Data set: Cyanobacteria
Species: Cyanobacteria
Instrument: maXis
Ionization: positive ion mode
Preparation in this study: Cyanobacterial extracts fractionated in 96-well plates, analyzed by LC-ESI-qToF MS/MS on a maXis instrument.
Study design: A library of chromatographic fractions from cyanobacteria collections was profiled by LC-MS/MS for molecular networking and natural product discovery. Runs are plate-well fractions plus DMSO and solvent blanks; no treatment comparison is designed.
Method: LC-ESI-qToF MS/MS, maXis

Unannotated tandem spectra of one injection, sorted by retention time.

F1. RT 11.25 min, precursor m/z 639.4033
[(639.4048 100) / (636.4166 5) / (635.5792 6) / (572.9652 7) / (569.3053 17) / (556.3710 9) / (551.2706 8) / (483.1800 5) / (401.9443 5) / (327.1648 6) / (300.9653 6) / (294.9399 5) / (283.2675 7) / (269.9806 6) / (226.9515 17) / (171.0667 5) / (120.1612 7) / (53.9540 7)]

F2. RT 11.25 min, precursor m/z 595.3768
[(595.3768 100) / (593.3959 10) / (592.8376 7) / (547.2966 7) / (535.5807 7) / (527.2995 8) / (526.2827 14) / (525.2916 15) / (506.8498 7) / (456.8369 11) / (375.2725 8) / (331.1220 9) / (296.3258 7) / (294.9513 7) / (287.1076 8) / (252.8754 10) / (226.9487 12) / (184.8844 12)]

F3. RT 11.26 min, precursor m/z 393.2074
[(393.2077 100) / (391.3564 3) / (391.3272 3) / (390.2448 5) / (390.1998 5) / (265.9575 4) / (236.9483 4) / (226.9510 12) / (192.9473 4) / (158.9621 9) / (135.0050 7) / (90.9742 4)]

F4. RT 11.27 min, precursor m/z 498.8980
[(497.2633 10) / (497.2322 6) / (496.6996 7) / (456.3085 11) / (455.3145 14) / (437.2098 8) / (430.9157 11) / (364.9306 7) / (362.9265 23) / (320.8585 8) / (319.1383 6) / (294.9405 19) / (283.1894 6) / (226.9501 100) / (184.8901 9) / (175.0200 7) / (158.9615 30) / (129.9861 7)]

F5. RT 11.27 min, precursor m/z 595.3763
[(595.3817 100) / (592.5282 12) / (563.3550 9) / (525.8250 12) / (525.2935 16) / (511.1731 8) / (492.5427 7) / (469.2398 11) / (469.2010 8) / (430.9096 7) / (362.9266 11) / (294.9357 11) / (254.2826 11) / (226.9500 19) / (184.8855 12) / (173.0771 8) / (162.0017 7) / (139.0868 7)]

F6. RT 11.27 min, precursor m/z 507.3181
[(507.3226 100) / (504.5045 12) / (493.5505 11) / (492.5477 28) / (476.4800 11) / (470.3247 17) / (469.3297 41) / (442.3010 10) / (438.3049 9) / (437.2289 15) / (338.3720 10) / (306.9055 10) / (286.3104 15) / (282.3152 43) / (258.2781 13) / (256.3130 9) / (256.2635 14) / (254.2827 37)]

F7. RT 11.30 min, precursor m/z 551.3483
[(551.3540 100) / (509.5414 12) / (508.5504 22) / (493.5424 14) / (492.5519 52) / (482.2656 12) / (481.2660 25) / (427.2448 9) / (397.7229 11) / (322.3359 9) / (293.2114 11) / (284.3005 13) / (265.9675 17) / (256.2681 9) / (243.1192 9) / (171.0574 9) / (122.0981 9) / (104.0623 11)]

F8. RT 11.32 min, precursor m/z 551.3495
[(551.3535 100) / (549.3676 11) / (548.6646 11) / (527.9973 12) / (508.5435 41) / (493.5507 20) / (492.5496 56) / (483.2732 10) / (482.2645 27) / (481.2672 33) / (464.5588 10) / (444.9567 11) / (365.1920 10) / (342.1915 13) / (254.2900 13) / (226.9596 11) / (158.9569 10) / (141.0470 10)]

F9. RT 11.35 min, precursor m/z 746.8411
[(746.8401 17) / (744.8348 4) / (713.8919 3) / (711.3798 13) / (710.3815 45) / (709.3795 100) / (694.3459 4) / (693.3542 5) / (683.4271 3) / (677.0874 3) / (653.3173 4) / (631.4240 2) / (568.7907 2) / (540.9001 2) / (265.9621 2) / (226.9510 6) / (200.9490 2) / (134.9981 2)]

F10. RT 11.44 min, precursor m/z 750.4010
[(750.4061 8) / (748.8562 7) / (747.8460 22) / (746.8446 21) / (713.3812 9) / (712.3854 17) / (711.3784 32) / (710.3860 49) / (709.3804 100) / (694.3532 5) / (693.3468 7) / (683.4344 6) / (542.1104 5) / (430.9116 9) / (362.9243 9) / (270.9822 8) / (226.9522 14) / (209.0415 9)]

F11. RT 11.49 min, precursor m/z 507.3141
[(505.3149 22) / (504.8513 19) / (504.5229 22) / (493.5539 24) / (492.5506 100) / (470.3271 18) / (469.3232 26) / (459.2191 19) / (441.2972 49) / (438.2375 22) / (437.2368 56) / (286.3063 50) / (284.2950 21) / (282.3133 94) / (258.2823 39) / (256.2681 21) / (254.2819 37) / (226.9714 18)]

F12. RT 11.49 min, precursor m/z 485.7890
[(485.7897 100) / (484.2720 51) / (483.7729 31) / (483.3502 85) / (483.2657 92) / (482.5656 43) / (482.5202 55) / (448.7679 27) / (442.3034 56) / (431.9300 29) / (397.2580 32) / (349.2144 30) / (265.9519 31) / (231.0855 29) / (226.9532 44) / (215.0899 32) / (135.1165 28) / (95.0860 29)]

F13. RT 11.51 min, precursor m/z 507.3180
[(507.3238 100) / (505.5145 23) / (505.3797 17) / (504.5119 22) / (504.2799 20) / (493.5546 27) / (492.5498 86) / (469.3306 24) / (441.2997 22) / (437.2384 12) / (362.9399 12) / (286.3118 28) / (282.3174 50) / (265.2608 12) / (258.2814 28) / (256.2645 12) / (254.2824 31) / (226.9494 14)]

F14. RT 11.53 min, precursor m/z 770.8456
[(701.3948 8) / (634.8791 8) / (567.8951 6) / (566.8869 19) / (499.8947 7) / (498.9046 41) / (470.9667 7) / (430.9094 26) / (365.0694 6) / (363.9277 9) / (362.9263 34) / (294.9408 7) / (265.9607 9) / (257.0755 7) / (228.9483 9) / (227.9546 10) / (226.9522 100) / (158.9632 21)]

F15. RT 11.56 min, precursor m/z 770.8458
[(702.8699 46) / (672.3647 11) / (635.8808 15) / (634.8781 30) / (609.5283 14) / (567.9030 19) / (566.8915 29) / (566.5165 17) / (498.9010 63) / (490.7313 12) / (430.9130 53) / (362.9248 38) / (295.2180 12) / (258.1139 12) / (231.0854 12) / (227.9498 19) / (226.9514 100) / (158.9646 48)]

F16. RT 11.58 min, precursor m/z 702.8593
[(700.4030 11) / (699.4932 17) / (699.1312 13) / (698.9866 30) / (634.8889 17) / (566.8819 24) / (498.9101 25) / (483.3333 11) / (469.2850 12) / (431.9100 17) / (430.9161 86) / (402.9470 12) / (362.9246 61) / (325.0821 13) / (294.9499 11) / (265.9576 17) / (226.9524 100) / (158.9652 48)]

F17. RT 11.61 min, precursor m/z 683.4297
[(683.4376 100) / (680.4316 5) / (650.4155 7) / (613.3422 6) / (411.3157 6) / (405.1353 6) / (362.9154 6) / (357.0799 5) / (355.0684 5) / (343.0292 6) / (301.0983 6) / (301.0673 6) / (274.9459 6) / (226.9525 8) / (225.0458 7) / (207.0316 6) / (198.9545 5) / (158.9625 6)]

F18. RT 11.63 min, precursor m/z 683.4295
[(683.4341 100) / (681.4061 14) / (559.3406 9) / (548.9868 9) / (520.5700 9) / (519.0137 9) / (493.2397 9) / (430.9221 11) / (429.0901 11) / (355.0732 15) / (341.0147 23) / (301.0708 10) / (267.0050 20) / (245.1217 9) / (226.9504 19) / (216.9213 9) / (149.0423 9) / (130.0004 10)]

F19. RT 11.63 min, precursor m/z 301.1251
[(301.1261 100) / (299.3491 10) / (299.2365 8) / (299.1848 10) / (299.1144 6) / (283.1440 8) / (279.0233 8) / (276.2610 13) / (275.9600 8) / (241.0847 8) / (240.2450 10) / (236.1170 9) / (201.0740 8) / (184.8879 8) / (167.1624 8) / (165.0157 10) / (159.0323 9) / (133.0864 9)]

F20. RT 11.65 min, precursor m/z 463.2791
[(460.3530 25) / (460.2548 27) / (419.3129 23) / (402.1773 27) / (393.2108 56) / (389.2234 33) / (337.1600 23) / (325.0605 39) / (294.9355 29) / (264.9250 23) / (256.9715 34) / (254.2828 25) / (244.1385 32) / (243.1212 32) / (226.9542 100) / (184.9094 33) / (158.9639 75) / (151.1199 24)]

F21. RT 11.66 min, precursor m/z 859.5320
[(859.5433 100) / (855.6240 8) / (855.5775 11) / (796.5168 10) / (725.1396 9) / (681.9794 8) / (651.8734 8) / (592.8065 8) / (485.3912 8) / (465.1994 7) / (456.8350 8) / (441.3028 9) / (383.4037 10) / (357.9800 7) / (268.9798 9) / (252.9105 8) / (226.9537 49) / (197.9820 8)]

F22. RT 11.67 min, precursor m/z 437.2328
[(437.2349 100) / (435.3206 7) / (435.2749 9) / (435.2214 11) / (434.2871 8) / (434.2093 5) / (395.3965 5) / (377.1856 6) / (373.1881 6) / (366.2313 5) / (354.9883 6) / (351.1515 5) / (320.8764 5) / (199.7666 6) / (197.9816 6) / (184.8928 6) / (158.9671 6) / (149.0204 5)]

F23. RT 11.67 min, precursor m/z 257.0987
[(257.0988 100) / (255.1855 5) / (255.1613 11) / (255.1208 5) / (239.1511 5) / (238.1396 6) / (189.0892 6) / (177.1124 5) / (145.1678 4) / (135.0936 7) / (55.9891 6)]

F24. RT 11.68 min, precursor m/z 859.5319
[(859.5411 100) / (857.5504 11) / (741.9174 10) / (719.8611 9) / (580.2709 9) / (544.2639 10) / (524.8287 8) / (445.2047 10) / (441.3006 9) / (438.5012 9) / (431.9058 8) / (362.9249 9) / (349.1554 8) / (311.9271 8) / (295.9440 8) / (265.9675 15) / (227.9516 13) / (226.9503 49)]

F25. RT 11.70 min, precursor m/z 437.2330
[(437.2349 100) / (435.2965 4) / (435.2180 6) / (434.2872 7) / (434.2022 4) / (419.0363 4) / (406.2454 3) / (371.1582 5) / (366.7872 3) / (326.1486 3) / (323.1078 3) / (304.9772 5) / (285.1061 3) / (282.3071 3) / (226.9535 5) / (203.9284 3) / (186.1097 3) / (184.8981 3)]

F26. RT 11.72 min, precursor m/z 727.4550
[(727.4586 100) / (725.5076 8) / (724.6418 7) / (685.4398 9) / (658.3614 6) / (657.3799 10) / (657.0497 8) / (457.8402 7) / (430.9155 13) / (342.0627 8) / (321.8678 8) / (320.9508 7) / (287.1497 7) / (252.8802 12) / (243.9483 7) / (228.1003 7) / (226.9499 6) / (158.9645 8)]

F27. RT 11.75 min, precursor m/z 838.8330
[(772.6663 9) / (772.0225 9) / (771.6772 11) / (771.0351 9) / (703.0331 13) / (635.0331 10) / (568.0249 9) / (567.0232 22) / (538.0436 11) / (499.0246 14) / (431.0181 25) / (363.0199 15) / (292.0420 7) / (266.0245 8) / (229.0141 11) / (228.0156 15) / (227.0063 100) / (159.0010 19)]

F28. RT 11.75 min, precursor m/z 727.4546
[(691.3942 46) / (686.6047 77) / (685.6081 100) / (664.0981 41) / (657.5303 81) / (592.9537 52) / (529.5243 59) / (522.0848 53) / (438.7869 44) / (434.9761 42) / (402.0370 41) / (339.4072 50) / (332.2617 48) / (327.2593 41) / (322.0734 43) / (252.9358 65) / (213.1551 40) / (159.0034 84)]

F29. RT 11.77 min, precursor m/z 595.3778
[(593.4495 45) / (592.7901 81) / (592.7503 42) / (562.5095 42) / (526.4177 82) / (525.4148 100) / (509.3978 45) / (499.4851 44) / (388.9539 71) / (363.0137 75) / (295.0031 45) / (266.0220 45) / (252.9319 66) / (227.0063 76) / (217.0183 43) / (199.1538 63) / (152.1088 42) / (148.0344 45)]

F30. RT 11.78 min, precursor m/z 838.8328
[(771.6680 7) / (771.0306 12) / (704.0303 7) / (703.0369 23) / (641.9315 7) / (636.0295 8) / (635.0236 14) / (569.8926 7) / (567.1115 7) / (567.0176 30) / (431.0152 15) / (363.0193 20) / (337.0345 7) / (266.0266 8) / (228.0108 22) / (227.0066 100) / (198.0229 7) / (158.9996 10)]

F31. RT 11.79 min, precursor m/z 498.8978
[(497.2555 13) / (496.5434 15) / (496.3145 8) / (455.3112 9) / (430.9179 9) / (429.1829 6) / (362.9291 19) / (358.2643 5) / (316.2608 5) / (315.1681 5) / (302.1757 6) / (271.3236 5) / (251.1492 6) / (245.0616 6) / (226.9511 100) / (158.9633 23) / (155.1480 6) / (155.0779 7)]

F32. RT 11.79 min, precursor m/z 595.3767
[(595.3799 100) / (593.6099 8) / (593.5162 9) / (592.4434 5) / (529.3068 6) / (526.2932 7) / (525.2841 30) / (506.5655 6) / (464.5275 6) / (458.9381 6) / (454.3239 6) / (362.9188 7) / (353.9154 5) / (347.1748 6) / (254.2877 9) / (226.9511 14) / (214.0137 7) / (158.9610 5)]

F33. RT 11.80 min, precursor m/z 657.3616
[(657.3682 100) / (655.3834 9) / (616.7665 7) / (613.3264 7) / (586.3588 9) / (526.2804 9) / (523.9933 8) / (457.8370 8) / (456.8274 9) / (361.1404 8) / (343.2221 9) / (270.9828 8) / (265.9629 8) / (226.9528 7) / (216.9205 7) / (170.1002 10) / (158.9665 10) / (122.1066 9)]

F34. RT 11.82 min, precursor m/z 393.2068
[(393.2094 100) / (391.2871 3) / (391.2388 3) / (391.1247 4) / (362.1963 5) / (331.9889 4) / (284.2826 4) / (283.3405 4) / (243.9413 3) / (226.9557 3) / (200.9405 4) / (158.9636 6) / (129.9817 3) / (120.9853 4)]

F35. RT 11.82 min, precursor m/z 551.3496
[(551.3524 100) / (549.4382 10) / (548.6025 15) / (548.4540 14) / (493.5481 17) / (492.5501 22) / (482.2724 21) / (481.9045 10) / (481.2601 25) / (480.2655 10) / (469.9477 9) / (344.0004 9) / (338.3797 9) / (333.9536 9) / (282.3103 20) / (255.2247 10) / (200.1007 9) / (77.9695 9)]

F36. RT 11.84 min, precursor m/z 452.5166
[(452.5208 100) / (450.2744 6) / (449.4600 6) / (449.3500 8) / (432.4762 6) / (419.7534 13) / (419.2561 7) / (404.8185 6) / (385.2362 5) / (385.1534 5) / (371.1565 5) / (318.9038 6) / (252.8907 5) / (217.0822 6) / (149.0251 12) / (127.0378 5)]

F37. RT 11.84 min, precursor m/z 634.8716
[(634.8728 10) / (569.3194 11) / (567.9341 11) / (566.8962 13) / (498.8964 20) / (463.2426 13) / (430.9154 64) / (424.3162 11) / (363.9334 21) / (362.9270 100) / (297.9258 10) / (294.9398 17) / (287.1393 11) / (226.9520 84) / (204.0875 11) / (184.0951 12) / (170.9713 10) / (158.9649 49)]

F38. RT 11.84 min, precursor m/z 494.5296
[(494.5312 100) / (492.7931 22) / (456.3195 15) / (455.3095 15) / (362.9275 23) / (358.1407 9) / (331.0621 9) / (287.1461 9) / (270.2750 12) / (262.2133 10) / (256.2588 10) / (226.9543 30) / (215.1395 9) / (158.9627 12) / (156.1366 9) / (142.9418 9) / (133.1045 9) / (103.0940 9)]

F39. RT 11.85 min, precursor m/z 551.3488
[(551.3566 100) / (548.5749 7) / (525.2794 7) / (511.5632 8) / (508.5463 9) / (493.5504 9) / (492.5471 9) / (482.2630 11) / (481.2567 21) / (465.5242 8) / (417.2292 8) / (382.1759 8) / (381.1573 8) / (378.1985 7) / (254.2865 12) / (216.0893 8) / (207.1668 7) / (170.0928 8)]

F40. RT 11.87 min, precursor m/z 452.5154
[(452.5193 100) / (413.2758 5) / (367.1461 5) / (363.7827 5) / (343.1349 4) / (329.1570 4) / (301.1227 4) / (256.3016 5) / (243.2899 11) / (243.1255 6) / (239.1512 4) / (228.2689 9) / (228.2449 4) / (221.0118 5) / (214.2534 4) / (188.9908 4) / (184.8902 5) / (173.0807 4)]

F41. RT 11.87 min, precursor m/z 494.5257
[(494.5298 100) / (492.5372 6) / (492.3073 13) / (491.3159 16) / (463.7875 5) / (455.3103 16) / (437.2391 5) / (430.9080 6) / (373.1920 6) / (284.3001 10) / (270.3127 9) / (270.2833 7) / (256.2653 6) / (243.2558 5) / (242.2496 9) / (226.9527 24) / (184.8902 7) / (102.0923 6)]

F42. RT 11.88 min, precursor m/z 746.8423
[(746.8510 100) / (744.8281 24) / (743.6459 13) / (709.4077 18) / (706.4761 10) / (683.4863 20) / (675.6420 10) / (613.3732 10) / (548.8890 10) / (541.9288 9) / (469.9238 12) / (449.1314 9) / (430.9221 15) / (288.9198 9) / (243.9375 11) / (226.9496 14) / (184.8848 9) / (158.9636 20)]

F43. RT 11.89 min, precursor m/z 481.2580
[(481.2613 100) / (479.2473 12) / (478.5364 6) / (478.2366 5) / (477.2079 6) / (442.2951 10) / (441.2961 8) / (367.2067 5) / (362.9326 6) / (306.1682 5) / (288.1656 5) / (277.0949 5) / (276.1251 6) / (265.9632 5) / (249.0475 5) / (226.9545 8) / (209.0417 5) / (193.9807 6)]

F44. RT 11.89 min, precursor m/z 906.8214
[(904.5602 32) / (903.5691 24) / (770.8464 29) / (702.8594 13) / (633.2480 18) / (631.2524 32) / (614.2495 12) / (613.2409 13) / (581.2125 19) / (568.9120 12) / (555.2365 30) / (538.2340 23) / (537.2254 13) / (430.9074 33) / (362.9263 13) / (256.9677 12) / (226.9523 100) / (198.9600 12)]

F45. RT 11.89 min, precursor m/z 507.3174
[(505.5281 22) / (505.3183 27) / (504.5099 42) / (493.5559 24) / (492.5450 58) / (459.2210 21) / (441.3388 22) / (438.2466 33) / (437.2360 43) / (366.4048 24) / (345.1726 22) / (286.3143 33) / (284.2902 32) / (282.3183 100) / (254.2852 61) / (240.2682 32) / (226.9536 26) / (127.0424 23)]

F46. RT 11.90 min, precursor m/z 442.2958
[(440.7811 81) / (440.4427 76) / (439.7747 100) / (439.2432 88) / (430.3394 88) / (416.2788 76) / (399.2578 78) / (391.1849 81) / (372.1620 71) / (357.2452 84) / (289.0920 74) / (275.1141 69) / (261.1253 67) / (246.1821 67) / (218.9189 83) / (158.9644 71) / (156.0795 66) / (129.9889 71)]

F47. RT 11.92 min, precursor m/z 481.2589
[(481.2597 100) / (479.5490 6) / (479.3704 7) / (479.3268 7) / (478.7867 6) / (478.5024 5) / (478.2872 8) / (442.3023 5) / (441.2990 12) / (426.1914 6) / (410.2541 6) / (397.1586 7) / (393.2103 7) / (353.2274 7) / (316.1233 6) / (270.3186 7) / (243.1249 8) / (217.0762 6)]

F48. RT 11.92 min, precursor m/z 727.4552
[(727.4631 100) / (725.4899 9) / (725.0457 7) / (687.4590 7) / (686.4362 54) / (685.4333 88) / (681.4681 14) / (670.5751 8) / (592.8163 8) / (524.8219 7) / (438.9731 8) / (291.2308 7) / (265.9601 12) / (252.8786 7) / (226.9512 8) / (135.0818 7) / (119.0863 11) / (114.1351 7)]

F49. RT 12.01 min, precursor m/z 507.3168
[(507.3156 100) / (505.5207 13) / (505.1861 10) / (504.5100 20) / (504.4159 10) / (504.2550 13) / (492.5428 11) / (441.2874 13) / (437.2325 33) / (337.1394 9) / (286.3084 14) / (284.2997 10) / (282.3117 32) / (268.3008 9) / (266.2789 9) / (254.2811 41) / (241.1082 11) / (232.1478 9)]

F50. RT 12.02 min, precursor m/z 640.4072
[(640.4094 100) / (638.3939 34) / (637.3820 25) / (578.8642 24) / (569.3550 28) / (569.3093 36) / (507.5765 21) / (459.2829 24) / (446.8796 33) / (437.1599 35) / (402.9372 21) / (362.9196 21) / (301.1785 33) / (289.1314 23) / (226.9514 64) / (150.1320 32) / (110.1015 22) / (106.0158 21)]

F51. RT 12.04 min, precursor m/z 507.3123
[(504.5096 42) / (492.5478 38) / (459.2157 38) / (442.2935 31) / (441.2950 29) / (437.2400 58) / (373.2178 25) / (372.1843 21) / (298.1797 22) / (286.3128 28) / (284.2921 43) / (282.3118 79) / (268.2964 23) / (258.2801 24) / (256.2606 33) / (255.2834 28) / (254.2825 100) / (154.1335 21)]

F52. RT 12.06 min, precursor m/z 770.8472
[(770.8495 9) / (741.9105 10) / (634.8816 26) / (566.8894 30) / (556.8755 9) / (500.9058 12) / (499.9055 10) / (498.9004 50) / (473.2201 10) / (469.9262 15) / (431.9136 12) / (430.9123 37) / (379.1974 9) / (362.9260 25) / (227.9527 10) / (226.9517 100) / (158.9632 23) / (107.9986 9)]

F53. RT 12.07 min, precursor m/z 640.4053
[(640.4127 100) / (638.7013 26) / (637.3882 27) / (570.3312 17) / (569.3094 63) / (558.2760 17) / (544.3649 21) / (459.8815 17) / (440.9435 23) / (439.9452 17) / (430.9210 18) / (333.2199 19) / (283.2661 22) / (278.1029 18) / (265.9642 18) / (228.9514 17) / (226.9489 29) / (216.0189 17)]

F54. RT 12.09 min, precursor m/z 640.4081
[(640.4077 100) / (578.4631 14) / (570.3199 16) / (570.2877 14) / (569.3187 38) / (553.3067 19) / (507.1336 14) / (366.9731 16) / (300.9662 14) / (293.0946 14) / (284.2574 14) / (283.2569 25) / (265.9594 22) / (262.0388 13) / (240.9016 15) / (162.9965 13) / (136.1175 13) / (108.0812 14)]

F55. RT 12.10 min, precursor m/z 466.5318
[(466.5321 100) / (464.7279 2) / (464.5115 3) / (464.3096 6) / (464.2710 2) / (464.1805 2) / (463.7775 17) / (463.2839 12) / (463.1954 2) / (450.4719 2) / (430.9152 3) / (403.8801 3) / (291.2228 2) / (265.9615 17) / (226.9529 5) / (199.0852 2) / (168.0116 2) / (158.9626 2)]

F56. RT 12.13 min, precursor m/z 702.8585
[(699.3920 8) / (699.0201 6) / (698.9824 10) / (634.8923 7) / (633.9376 6) / (566.8872 12) / (500.8947 11) / (498.9012 17) / (495.2520 6) / (463.7824 6) / (430.9136 78) / (369.8961 6) / (362.9275 12) / (359.1508 6) / (294.9354 8) / (266.9785 6) / (226.9508 100) / (158.9637 16)]

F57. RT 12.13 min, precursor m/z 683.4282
[(683.4343 100) / (614.3469 10) / (613.3338 5) / (598.8790 5) / (525.2794 5) / (498.9146 5) / (404.2941 5) / (325.0599 5) / (324.3574 5) / (311.9238 5) / (301.1705 5) / (279.0627 5) / (267.1867 6) / (226.9527 16) / (218.0744 5) / (200.9467 5) / (189.0999 4) / (158.9651 8)]

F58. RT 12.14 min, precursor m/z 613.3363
[(613.3416 100) / (611.5793 8) / (611.4335 10) / (611.3413 9) / (610.9396 9) / (610.2954 10) / (578.2488 7) / (520.5765 8) / (447.2220 10) / (395.1189 7) / (333.9529 9) / (311.9267 13) / (296.9922 11) / (268.0071 9) / (226.9488 7) / (200.9577 10) / (123.0896 8) / (94.0679 10)]

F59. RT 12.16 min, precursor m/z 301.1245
[(301.1255 100) / (299.2168 9) / (299.1499 10) / (299.1086 25) / (283.1636 11) / (271.0751 8) / (259.8916 11) / (257.2004 9) / (251.0110 12) / (239.1415 10) / (232.9802 8) / (184.8903 10) / (177.1095 12) / (167.0824 9) / (165.0179 9) / (142.0793 10)]

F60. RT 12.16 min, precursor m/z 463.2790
[(458.7004 41) / (426.0232 33) / (394.1977 33) / (393.2077 43) / (391.0980 38) / (383.4414 37) / (325.0710 41) / (323.0361 32) / (275.2789 34) / (270.9768 41) / (254.2660 43) / (229.0389 37) / (226.9522 100) / (226.9174 39) / (199.0974 44) / (158.9646 98) / (157.0156 50) / (149.0275 37)]

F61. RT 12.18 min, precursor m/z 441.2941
[(441.2969 100) / (439.4964 7) / (439.3416 7) / (439.2476 18) / (438.5028 14) / (438.2472 19) / (438.1306 7) / (427.2145 9) / (422.2475 9) / (395.2527 9) / (375.1309 10) / (371.1711 9) / (302.1827 7) / (301.2113 7) / (261.1310 8) / (199.1251 9) / (199.0689 7) / (171.0646 10)]

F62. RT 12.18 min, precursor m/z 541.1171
[(541.1168 100) / (539.5960 8) / (539.3224 16) / (539.2728 8) / (538.6157 8) / (538.5469 9) / (521.1494 9) / (507.3128 7) / (482.8313 8) / (452.6711 7) / (340.0036 7) / (336.9309 10) / (299.0633 9) / (266.2825 7) / (226.9555 8) / (197.9765 7) / (129.9879 10) / (122.0939 10)]

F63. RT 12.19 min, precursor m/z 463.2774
[(461.4229 30) / (460.8075 29) / (430.9081 30) / (422.4807 32) / (402.3188 28) / (389.2261 35) / (327.9401 58) / (326.8994 30) / (326.1442 40) / (241.1055 35) / (226.9522 95) / (216.8121 29) / (214.2468 27) / (193.0333 33) / (188.9928 30) / (158.9647 100) / (116.0372 30) / (107.9675 31)]

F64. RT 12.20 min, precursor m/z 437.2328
[(437.2368 100) / (435.2919 6) / (435.1761 2) / (434.2837 8) / (371.1513 3) / (369.1541 2) / (324.9097 2) / (320.8631 4) / (315.1654 2) / (300.9875 3) / (286.3205 2) / (254.8761 2) / (253.8890 2) / (228.2325 2) / (169.1597 2) / (129.9888 2) / (113.0957 2) / (103.0394 3)]

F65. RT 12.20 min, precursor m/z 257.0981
[(257.0993 100) / (255.1936 9) / (255.1428 7) / (255.1173 6) / (232.0760 6) / (228.9938 8) / (226.1507 8) / (212.1115 7) / (197.1087 10) / (190.1276 8) / (187.0938 7) / (172.1104 8) / (133.0862 9)]

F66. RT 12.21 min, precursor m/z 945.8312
[(914.7419 11) / (770.8560 10) / (745.8779 11) / (673.8872 16) / (566.9624 11) / (529.4935 11) / (529.3744 10) / (508.2737 10) / (430.9153 12) / (362.9247 15) / (328.9760 10) / (311.9238 11) / (295.2046 10) / (268.9724 10) / (265.9583 17) / (226.9503 100) / (158.9678 12) / (131.1646 10)]

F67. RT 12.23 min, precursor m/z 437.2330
[(437.2361 100) / (435.2878 8) / (435.2212 11) / (435.1709 7) / (434.2720 3) / (434.2139 6) / (434.1502 5) / (385.2990 5) / (378.2142 5) / (371.1530 5) / (325.1072 5) / (286.3139 5) / (275.1103 4) / (265.9619 5) / (226.9536 5) / (173.0779 6)]

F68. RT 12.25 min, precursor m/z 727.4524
[(727.4621 100) / (725.5501 7) / (724.7462 7) / (686.4382 23) / (685.4348 28) / (667.6105 6) / (663.4159 9) / (657.4371 6) / (638.8428 6) / (517.9299 6) / (498.9073 14) / (490.8683 7) / (458.9435 6) / (381.3050 6) / (312.3065 6) / (262.1038 6) / (252.8780 6) / (227.9620 6)]

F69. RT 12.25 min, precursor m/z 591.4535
[(591.4592 100) / (589.4184 13) / (589.2650 8) / (549.3498 10) / (538.5975 16) / (527.0142 9) / (526.2814 11) / (525.2808 21) / (495.7838 9) / (456.8363 9) / (455.3090 10) / (447.2811 13) / (377.1117 8) / (282.3070 9) / (279.1951 8) / (242.2879 8) / (155.0710 14) / (120.9878 10)]

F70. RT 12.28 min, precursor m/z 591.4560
[(591.4569 100) / (589.6897 5) / (589.4348 8) / (589.3906 6) / (588.6897 5) / (574.4119 9) / (526.2853 8) / (525.8494 5) / (525.2858 6) / (464.5170 5) / (456.8436 5) / (380.3531 5) / (311.3012 5) / (296.3304 5) / (249.9180 5) / (158.9723 6) / (156.0743 6) / (120.9659 5)]

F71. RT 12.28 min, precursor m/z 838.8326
[(771.5197 8) / (771.4798 10) / (708.0781 6) / (702.8574 13) / (634.8705 9) / (566.8857 20) / (498.9013 10) / (470.9241 8) / (469.9300 7) / (430.9126 21) / (401.9310 9) / (362.9270 14) / (361.9129 7) / (294.9438 11) / (265.9600 9) / (227.1992 6) / (226.9518 100) / (158.9665 16)]

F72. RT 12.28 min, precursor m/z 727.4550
[(727.4588 100) / (725.6943 11) / (724.5123 9) / (695.9240 6) / (687.4367 10) / (686.4365 18) / (685.4376 22) / (657.3552 10) / (483.3525 7) / (430.9240 12) / (402.9424 8) / (388.8616 6) / (323.9201 7) / (311.2903 6) / (294.9514 7) / (226.9497 11) / (221.2273 7) / (122.1002 7)]

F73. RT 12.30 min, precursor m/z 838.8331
[(838.8442 9) / (771.4946 11) / (702.8636 46) / (639.9103 11) / (634.8757 27) / (566.8852 33) / (546.7925 9) / (498.9003 15) / (430.9145 33) / (378.8533 10) / (362.9240 21) / (345.1839 9) / (288.9309 10) / (282.0599 9) / (226.9523 100) / (223.0965 8) / (163.9997 9) / (158.9639 22)]

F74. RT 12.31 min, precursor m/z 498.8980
[(497.2615 9) / (496.5359 7) / (496.3263 6) / (496.1964 5) / (455.3241 8) / (430.9127 7) / (362.9296 24) / (304.0756 6) / (295.9474 5) / (294.9403 8) / (265.9637 7) / (239.0926 5) / (227.9536 9) / (226.9516 100) / (197.9805 6) / (158.9655 24) / (156.9859 6) / (129.9867 5)]
